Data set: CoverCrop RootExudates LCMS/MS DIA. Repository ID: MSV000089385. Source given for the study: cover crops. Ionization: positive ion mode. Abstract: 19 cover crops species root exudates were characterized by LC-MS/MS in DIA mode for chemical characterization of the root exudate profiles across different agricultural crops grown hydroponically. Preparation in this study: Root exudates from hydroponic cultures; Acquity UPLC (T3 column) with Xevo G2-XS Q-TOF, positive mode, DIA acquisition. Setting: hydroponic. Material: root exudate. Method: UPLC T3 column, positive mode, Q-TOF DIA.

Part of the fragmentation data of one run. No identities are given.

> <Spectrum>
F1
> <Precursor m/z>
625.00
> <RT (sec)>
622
M/Z|rel. int.
403.246|999
404.249|210
479.263|192
487.231|178
385.293|177
425.228|136
371.163|117
340.394|107
438.287|84
279.094|79
98.962|78
201.046|69
341.267|52
480.267|50
318.162|45
419.236|44
84.960|40

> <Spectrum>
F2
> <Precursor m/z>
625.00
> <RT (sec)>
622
M/Z|rel. int.
403.246|999
479.263|234
385.293|221
404.249|217
487.231|188
425.228|139
371.163|111
438.288|102
340.394|97
279.093|91
201.047|87
98.962|83
480.267|61
341.266|53
419.238|46
318.163|46
100.076|42
438.789|41
84.960|40

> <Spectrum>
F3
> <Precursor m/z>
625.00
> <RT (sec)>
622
M/Z|rel. int.
403.245|999
385.292|308
479.263|293
404.248|205
487.232|203
371.163|150
425.228|142
438.287|139
201.047|124
279.094|115
340.394|113
98.962|113
419.237|73
480.266|71
318.162|70
341.266|65
438.789|64
84.960|60
386.296|59
355.282|58
100.076|55
301.076|46

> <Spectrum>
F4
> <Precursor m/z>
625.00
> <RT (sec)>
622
M/Z|rel. int.
403.246|999
385.292|440
479.263|368
487.231|236
438.287|223
404.249|217
371.163|195
98.962|167
201.046|162
279.094|160
340.394|136
425.227|123
341.266|104
100.076|90
318.163|88
480.265|86
438.788|85
419.239|84
355.282|82
84.960|80
386.297|78
551.354|70

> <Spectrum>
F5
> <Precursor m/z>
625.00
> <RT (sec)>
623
M/Z|rel. int.
403.246|999
385.293|798
479.263|530
438.287|406
487.232|337
201.047|308
371.164|307
98.962|290
279.094|267
340.395|234
404.249|192
438.789|191
355.282|190
429.320|176
186.186|169
341.266|164
100.076|149
419.238|148
480.266|147
84.960|145
386.297|141
425.229|127

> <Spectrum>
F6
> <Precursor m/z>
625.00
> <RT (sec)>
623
M/Z|rel. int.
385.292|999
403.245|644
438.287|583
479.263|567
186.185|452
279.093|447
201.047|437
98.962|422
429.319|384
371.164|377
487.232|334
355.283|320
340.395|239
438.788|238
100.076|224
341.266|205
386.297|178
84.960|176
301.076|171
419.238|164
533.344|161
124.088|147

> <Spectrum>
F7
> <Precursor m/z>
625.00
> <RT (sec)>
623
M/Z|rel. int.
385.293|999
429.319|672
438.287|667
186.186|649
98.962|431
279.094|425
479.263|401
201.047|398
371.163|391
355.282|352
403.246|324
438.789|304
487.233|285
340.395|246
100.076|244
268.264|236
84.960|234
341.268|196
386.297|193
455.241|186
533.345|170
100.958|166

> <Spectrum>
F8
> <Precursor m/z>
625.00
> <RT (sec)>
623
M/Z|rel. int.
385.292|999
429.319|954
186.186|795
438.287|651
279.094|490
201.047|478
98.961|447
355.282|405
371.162|353
268.264|322
479.263|306
438.787|272
443.300|263
455.240|238
100.076|233
487.232|204
84.960|199
340.394|192
376.319|186
561.398|183
311.253|181
341.267|180

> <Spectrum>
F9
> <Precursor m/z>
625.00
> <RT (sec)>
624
M/Z|rel. int.
429.319|999
385.292|804
186.186|676
438.288|549
201.046|389
279.094|375
98.962|374
355.282|334
268.264|270
438.788|263
371.164|253
443.298|243
455.241|219
430.323|196
100.076|194
84.960|184
479.262|183
495.296|176
533.346|169
340.394|152
561.398|147
341.267|146

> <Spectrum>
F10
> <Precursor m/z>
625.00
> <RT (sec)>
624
M/Z|rel. int.
429.319|999
385.292|640
186.186|475
438.287|445
279.094|310
98.962|305
201.046|298
355.282|280
438.790|227
443.296|197
371.164|195
430.322|189
455.241|177
268.263|173
100.076|156
495.294|153
84.960|152
473.345|134
311.254|132
533.345|131
301.077|129
386.296|119

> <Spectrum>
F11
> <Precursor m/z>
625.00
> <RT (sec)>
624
M/Z|rel. int.
429.318|999
385.292|589
438.287|402
186.186|333
201.047|277
98.962|274
279.094|271
355.282|214
443.300|212
473.344|203
438.789|200
430.322|200
455.242|160
371.164|146
268.263|134
561.399|130
100.075|128
533.347|126
495.293|112
386.296|111
84.959|111
441.283|110

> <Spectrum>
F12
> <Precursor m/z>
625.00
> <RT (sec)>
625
M/Z|rel. int.
429.318|999
385.292|536
438.287|361
279.094|306
98.962|305
201.047|287
473.345|281
430.322|203
186.185|201
438.789|165
371.164|162
355.282|143
443.298|142
561.399|124
100.076|122
455.241|118
84.960|117
386.296|108
385.179|104
495.293|100
533.346|97
100.957|95
